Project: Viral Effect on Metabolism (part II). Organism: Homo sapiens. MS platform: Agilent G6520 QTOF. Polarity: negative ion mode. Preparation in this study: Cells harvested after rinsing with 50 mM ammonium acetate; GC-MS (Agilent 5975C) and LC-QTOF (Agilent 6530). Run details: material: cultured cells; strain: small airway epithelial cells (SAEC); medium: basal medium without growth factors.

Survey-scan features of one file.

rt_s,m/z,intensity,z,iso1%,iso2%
1152,235.181,1.2e3,-,-,-
1152,414.253,8.5e2,-,-,-
1153,285.046,1.9e3,-,-,-
1153,156.946,1.9e3,-,-,-
1153,263.039,9.4e2,-,-,-
1154,582.369,1.9e3,-,-,-
1154,463.287,1.4e3,1,44,-
1154,310.902,1.4e3,-,-,-
1154,499.285,9.6e2,-,-,-
1155,134.973,9.5e2,-,-,-
1156,304.170,1.1e3,-,-,-
1158,463.294,1.4e3,-,-,-
1158,430.251,8.3e2,-,-,-
1159,367.019,1.6e3,-,-,-
1159,132.998,8.5e2,-,-,-
1160,235.181,1.1e3,-,-,-
1160,209.068,1.0e3,-,-,-
1160,241.216,8.2e2,-,-,-
1161,409.278,1.2e3,-,-,-
1161,494.962,9.2e2,-,-,-
1162,176.932,1.3e3,-,-,-
1163,438.948,1.8e3,-,-,-
1163,96.970,1.5e3,-,-,-
1164,286.911,1.4e3,-,-,-
1164,700.963,1.4e3,-,-,-
1164,138.979,1.1e3,-,-,-
1164,424.953,9.9e2,3,51,-
1164,413.939,9.0e2,-,-,-
1165,241.011,1.6e3,-,-,-
1165,259.022,1.1e3,-,-,-
1166,424.560,1.6e3,-,-,-
1166,220.897,1.5e3,-,-,-
1166,275.017,9.9e2,-,-,-
1166,209.070,8.5e2,-,-,-
1168,278.154,8.4e2,-,-,-
1170,208.934,1.3e3,-,-,-
1170,419.270,8.7e2,-,-,-
1171,448.020,9.2e2,-,-,-
1172,210.918,1.4e3,-,-,-
1172,463.291,1.4e3,-,-,-
1172,291.214,1.0e3,-,-,-
1172,352.856,8.0e2,-,-,-
1173,423.532,1.0e3,-,-,-
1173,134.970,8.2e2,-,-,-
1174,285.040,1.8e3,-,-,-
1174,742.075,9.1e2,-,-,-
1175,792.103,2.0e3,1,39,-
1175,229.013,1.2e3,-,-,-
1175,890.061,1.0e3,-,-,-
1175,275.022,8.0e2,-,-,-
1176,332.517,1.2e3,-,-,-
1176,741.090,1.0e3,-,-,-
1176,234.695,9.3e2,-,-,-
1176,575.087,8.6e2,-,-,-
1176,176.979,8.2e2,-,-,-
1176,674.054,7.9e2,-,-,-
1177,346.055,1.9e3,-,-,-
1177,472.528,1.7e3,-,-,-
1177,453.534,1.5e3,-,-,-
1177,254.697,1.4e3,-,-,-
1177,197.038,1.2e3,-,-,-
1177,395.547,1.2e3,-,-,-
1177,393.539,1.1e3,-,-,-
1177,838.088,1.1e3,2,54,-
1177,407.047,1.1e3,-,-,-
1177,419.048,1.0e3,-,-,-
1177,352.921,9.7e2,-,-,-
1177,473.021,9.7e2,-,-,-
1177,494.529,8.9e2,-,-,-
1177,417.273,8.1e2,-,-,-
1177,192.071,7.9e2,-,-,-
1178,291.084,1.9e3,-,-,-
1178,158.925,1.7e3,-,-,-
1178,687.023,1.7e3,-,-,-
1178,884.032,1.2e3,-,-,-
1178,357.086,1.2e3,-,-,-
1178,822.087,1.1e3,-,-,-
1178,702.991,8.4e2,-,-,-
1178,427.022,7.9e2,-,-,-
1179,272.955,2.0e3,-,-,-
1179,210.998,1.6e3,-,-,-
1179,794.086,8.9e2,1,55,-
1179,807.096,8.7e2,-,-,-
1180,816.074,1.4e3,-,-,-
1180,490.535,9.8e2,-,-,-
1180,275.015,9.7e2,-,-,-
1180,78.959,8.2e2,-,-,-
1181,824.109,1.1e3,-,-,-
1181,402.545,1.1e3,-,-,-
1181,479.972,1.0e3,-,-,-
1181,399.531,7.9e2,-,-,-
1182,379.533,1.8e3,-,-,-
1182,818.060,9.4e2,-,-,-
1182,290.972,8.8e2,-,-,-
1183,761.078,1.5e3,-,-,-
1183,320.021,9.4e2,-,-,-
1183,419.276,9.0e2,-,-,-
1183,653.042,8.1e2,-,-,-
1184,478.971,1.1e3,-,-,-
1184,908.053,9.1e2,-,-,-
1184,184.988,8.5e2,-,-,-
1184,396.540,8.4e2,-,-,-
1185,780.037,1.6e3,-,-,-
1185,398.541,1.5e3,-,-,-
1185,820.070,1.4e3,-,-,-
1185,792.087,8.9e2,-,-,-
1185,291.212,8.1e2,-,-,-
1186,171.138,1.4e3,-,-,-
1186,784.069,1.3e3,-,-,-
1186,335.903,1.1e3,-,-,-
1186,609.029,8.5e2,-,-,-
1187,365.237,1.6e3,-,-,-
1188,444.961,9.9e2,-,-,-
1188,263.038,9.0e2,-,-,-
1188,297.200,8.0e2,-,-,-
1189,804.030,1.3e3,1,27,-
1189,304.010,8.6e2,-,-,-
1190,390.516,1.2e3,-,-,-
1190,271.028,8.8e2,-,-,-
1190,184.985,8.3e2,-,-,-
1191,317.506,1.1e3,-,-,-
1191,624.407,1.0e3,-,-,-
1191,409.281,1.0e3,-,-,-
1191,379.976,8.8e2,-,-,-
1192,318.261,1.7e3,-,-,-
1192,459.310,1.7e3,-,-,-
1192,583.343,1.3e3,-,-,-
1192,317.501,1.2e3,-,-,-
1192,383.546,8.3e2,-,-,-
1193,463.296,1.4e3,-,-,-
1193,477.333,9.5e2,-,-,-
1193,270.882,8.1e2,-,-,-
1193,474.287,8.0e2,-,-,-
1195,175.162,9.7e2,-,-,-
1195,241.218,9.4e2,-,-,-
1195,475.300,9.3e2,-,-,-
1195,318.511,8.4e2,-,-,-
1196,432.265,1.3e3,-,-,-
1196,137.936,8.6e2,-,-,-
1198,156.947,1.8e3,-,-,-
1198,192.902,1.2e3,-,-,-
1198,489.276,1.1e3,-,-,-
1198,419.984,1.1e3,-,-,-
1199,310.901,1.5e3,-,-,-
1199,196.994,8.7e2,-,-,-
1199,375.185,8.7e2,-,-,-
1200,285.046,1.9e3,-,-,-
1200,365.233,1.3e3,-,-,-
1200,294.889,8.0e2,-,-,-
1201,192.069,1.0e3,-,-,-
1202,463.286,1.2e3,-,-,-
1203,450.315,1.6e3,-,-,-
1203,275.105,1.1e3,-,-,-
1203,275.012,9.1e2,-,-,-
1204,591.335,1.2e3,-,-,-
1204,134.971,9.7e2,-,-,-
1204,253.218,8.9e2,-,-,-
1204,359.200,8.3e2,-,-,-
1205,276.222,1.6e3,-,-,-
1205,210.918,1.6e3,-,-,-
1205,297.202,1.0e3,-,-,-
1206,263.037,9.5e2,-,-,-
1207,409.276,1.2e3,-,-,-
1208,448.003,1.1e3,-,-,-
1208,235.181,1.0e3,-,-,-
1208,312.984,8.9e2,-,-,-
1208,404.236,8.5e2,-,-,-
1208,487.281,8.1e2,-,-,-
1208,115.077,8.1e2,-,-,-
1209,234.924,1.3e3,-,-,-
1209,461.286,1.2e3,-,-,-
1209,608.383,9.9e2,-,-,-
1209,241.215,7.8e2,-,-,-
1210,318.511,1.7e3,-,-,-
1210,418.246,8.7e2,-,-,-
1211,423.276,1.4e3,-,-,-
1211,599.378,1.4e3,-,-,-
1212,210.920,1.8e3,-,-,-
1212,249.020,1.7e3,-,-,-
1214,285.096,1.9e3,-,-,-
1214,391.250,1.4e3,-,-,-
1215,463.286,1.2e3,-,-,-
1215,188.940,9.2e2,-,-,-
1215,475.294,8.4e2,-,-,-
1216,134.974,1.0e3,-,-,-
1217,114.926,8.7e2,-,-,-
1217,482.966,8.4e2,-,-,-
1217,288.910,8.1e2,-,-,-
1218,397.557,9.4e2,-,-,-
1218,445.289,7.9e2,-,-,-
1219,286.909,1.8e3,-,-,-
1219,660.010,8.8e2,-,-,-
1220,123.033,8.5e2,-,-,-
1221,639.031,1.2e3,-,-,-
1221,232.177,8.3e2,-,-,-
1222,253.217,1.1e3,-,-,-
1222,352.856,8.9e2,-,-,-
1223,427.545,1.3e3,-,-,-
1224,798.104,8.9e2,-,-,-
1225,408.011,1.6e3,-,-,-
1225,229.010,9.1e2,-,-,-
1225,489.287,8.3e2,-,-,-
1226,134.969,1.2e3,-,-,-
1226,932.287,8.2e2,-,-,-
1226,263.973,7.9e2,-,-,-
1227,516.973,1.9e3,2,40,-
1227,253.020,1.7e3,-,-,-
1227,356.993,8.0e2,-,-,-
1228,547.945,1.6e3,1,26,-
1228,623.943,1.4e3,1,38,51
1228,214.915,9.7e2,-,-,-
1228,528.459,8.7e2,-,-,-
1228,567.926,8.6e2,-,-,-
1228,275.018,8.2e2,-,-,-
1228,661.903,8.1e2,-,-,-
1229,448.000,1.8e3,-,-,-
1229,392.903,1.5e3,-,-,-
1229,645.925,1.1e3,-,-,-
1230,516.019,1.8e3,-,-,-
1230,285.044,1.7e3,-,-,-
1230,338.998,1.5e3,-,-,-
1230,836.070,1.1e3,1,41,-
1230,589.979,8.2e2,-,-,-
1230,430.249,8.2e2,-,-,-
1230,241.218,8.0e2,-,-,-
1231,352.855,8.8e2,-,-,-
1231,418.257,8.5e2,-,-,-
1232,425.521,1.2e3,-,-,-
1232,470.010,1.1e3,-,-,-
1232,263.976,8.8e2,-,-,-
1235,112.985,9.6e2,-,-,-
1238,440.870,8.2e2,-,-,-
1239,450.313,1.4e3,-,-,-
1239,477.332,9.3e2,-,-,-
1241,461.289,1.7e3,-,-,-
1241,624.401,8.5e2,-,-,-
1242,365.234,1.2e3,-,-,-
1242,358.879,9.9e2,-,-,-
1242,263.038,8.3e2,-,-,-
1244,253.021,1.5e3,1,24,-
1244,186.982,1.2e3,-,-,-
1244,209.067,1.1e3,-,-,-
1244,205.053,8.5e2,-,-,-
1244,565.324,8.2e2,-,-,-
1244,406.247,8.0e2,-,-,-
1245,176.979,9.0e2,-,-,-
1245,329.032,8.0e2,-,-,-
1246,176.930,1.4e3,-,-,-
1246,431.274,8.0e2,-,-,-
1247,365.240,1.0e3,-,-,-
1247,235.180,1.0e3,-,-,-
1247,116.998,9.9e2,-,-,-
1247,417.268,7.9e2,-,-,-
1248,489.288,1.1e3,-,-,-
1248,173.077,9.0e2,-,-,-
1248,304.171,7.9e2,-,-,-
1249,463.292,1.2e3,-,-,-
1250,192.069,8.9e2,-,-,-
1250,418.253,8.6e2,-,-,-
1250,188.940,8.4e2,-,-,-
1250,291.213,7.9e2,-,-,-
1251,409.279,1.0e3,-,-,-
1252,450.317,1.6e3,-,-,-
1252,132.998,1.0e3,-,-,-
1253,234.922,1.6e3,-,-,-
1253,654.023,1.4e3,-,-,-
1254,167.024,1.6e3,-,-,-
1254,338.989,1.4e3,-,-,-
1254,263.036,9.7e2,-,-,-
1254,270.880,9.3e2,-,-,-
1254,605.998,8.6e2,-,-,-
1254,271.028,8.6e2,-,-,-
1254,337.230,8.4e2,-,-,-
1254,540.900,8.3e2,-,-,-
1254,380.900,7.9e2,-,-,-
1255,546.903,1.1e3,-,-,-
1255,274.880,1.1e3,-,-,-
1255,583.342,9.8e2,-,-,-
1256,352.859,9.2e2,-,-,-
1256,639.036,8.9e2,1,34,-
1257,582.369,1.6e3,-,-,-
1257,337.898,1.5e3,-,-,-
1257,624.013,1.4e3,-,-,-
1257,426.017,1.2e3,-,-,-
1257,388.947,9.2e2,-,-,-
1257,624.406,8.3e2,-,-,-
1257,232.178,8.2e2,-,-,-
1259,186.976,1.4e3,-,-,-
1259,134.972,1.3e3,-,-,-
1259,481.916,9.6e2,-,-,-
1259,397.862,8.6e2,-,-,-
1260,459.944,1.9e3,1,32,-
1260,276.224,1.3e3,-,-,-
1260,419.273,1.2e3,-,-,-
1261,191.022,1.1e3,-,-,-
1263,475.302,8.2e2,-,-,-
1264,253.020,1.7e3,-,-,-
1264,276.222,1.6e3,-,-,-
1264,594.002,1.3e3,1,26,-
1265,304.169,9.4e2,-,-,-
1266,423.275,1.5e3,-,-,-
1266,198.957,1.5e3,-,-,-
1268,338.989,1.5e3,-,-,-
1268,275.105,9.1e2,-,-,-
1269,234.921,1.5e3,-,-,-
1269,450.315,1.3e3,-,-,-
1269,284.265,1.1e3,-,-,-
1269,288.914,1.0e3,-,-,-
1271,214.914,1.2e3,-,-,-
1271,463.288,1.1e3,-,-,-
1271,391.250,9.8e2,-,-,-
1271,263.037,9.1e2,-,-,-
1273,260.917,1.1e3,-,-,-
1273,591.335,1.1e3,-,-,-
1275,285.046,2.0e3,-,-,-
1276,474.840,1.3e3,-,-,-
1276,158.924,9.9e2,-,-,-
1276,603.959,9.6e2,-,-,-
1277,249.022,1.4e3,-,-,-
1277,297.029,9.3e2,-,-,-
1277,583.348,8.9e2,-,-,-
1277,271.470,8.7e2,-,-,-
1278,581.926,1.6e3,-,-,-
1278,395.865,8.7e2,-,-,-
1279,365.240,9.4e2,-,-,-
1279,362.049,8.0e2,-,-,-
1280,310.904,1.7e3,-,-,-
1280,263.041,8.3e2,-,-,-
1280,445.290,8.1e2,-,-,-
1281,253.068,8.6e2,-,-,-
1281,254.907,8.1e2,-,-,-
1282,583.340,9.8e2,-,-,-
1282,415.277,8.6e2,-,-,-
1283,123.034,1.2e3,-,-,-
1283,608.383,9.7e2,-,-,-
1284,284.265,1.6e3,-,-,-
1284,477.328,7.9e2,-,-,-
1285,234.924,1.5e3,-,-,-
1285,599.378,1.2e3,-,-,-
1285,275.106,8.3e2,-,-,-
1286,358.879,1.2e3,-,-,-
1286,475.297,9.3e2,-,-,-
1287,318.512,1.7e3,-,-,-
1287,338.993,1.1e3,-,-,-
1287,419.275,9.7e2,-,-,-
1288,241.217,8.9e2,-,-,-
1288,518.847,8.8e2,-,-,-
1289,397.863,1.3e3,-,-,-
1289,474.283,7.9e2,-,-,-
1290,318.261,1.4e3,-,-,-
1290,347.211,9.1e2,-,-,-
1291,391.249,1.1e3,-,-,-
1291,173.077,9.3e2,-,-,-
1292,605.993,8.6e2,-,-,-
1293,450.314,1.5e3,-,-,-
1293,214.912,1.3e3,-,-,-
1293,274.881,1.2e3,-,-,-
1294,312.991,8.4e2,-,-,-
1295,198.955,1.4e3,-,-,-
1295,204.913,1.2e3,-,-,-
1295,241.219,9.5e2,-,-,-
1295,176.980,8.9e2,-,-,-
1295,409.279,8.5e2,-,-,-
1297,253.069,9.7e2,-,-,-
1297,475.305,8.5e2,-,-,-
1298,337.897,1.9e3,-,-,-
1298,365.230,1.3e3,-,-,-
1298,463.294,1.3e3,-,-,-
1299,186.977,1.6e3,-,-,-
1299,609.351,1.4e3,-,-,-
1299,527.968,8.6e2,-,-,-
1299,592.329,8.3e2,-,-,-
1300,253.022,2.0e3,-,-,-
1304,338.990,1.1e3,-,-,-
1304,475.298,8.8e2,-,-,-
1305,253.072,1.1e3,-,-,-
1305,192.068,1.0e3,-,-,-
1305,304.170,8.5e2,-,-,-
1308,271.030,9.0e2,-,-,-
1308,398.863,8.9e2,-,-,-
1308,426.023,8.1e2,-,-,-
1309,198.955,1.7e3,-,-,-
1310,234.923,1.8e3,-,-,-
1310,463.288,9.9e2,-,-,-
1310,270.881,9.7e2,-,-,-
1310,297.202,8.7e2,-,-,-
1311,1030.013,2.1e3,1,34,-
1311,281.249,1.9e3,-,-,-
1311,241.216,1.6e3,-,-,-
1311,691.977,1.3e3,-,-,-
1311,1062.019,1.3e3,-,-,-
1311,119.136,1.3e3,-,-,-
1311,318.513,1.1e3,2,34,-
1311,706.994,1.1e3,-,-,-
1311,274.879,1.1e3,-,-,-
1311,196.993,1.0e3,-,-,-
1311,882.993,1.0e3,-,-,-
1311,325.183,9.7e2,-,-,-
1311,940.002,9.6e2,-,-,-
1311,269.246,8.9e2,-,-,-
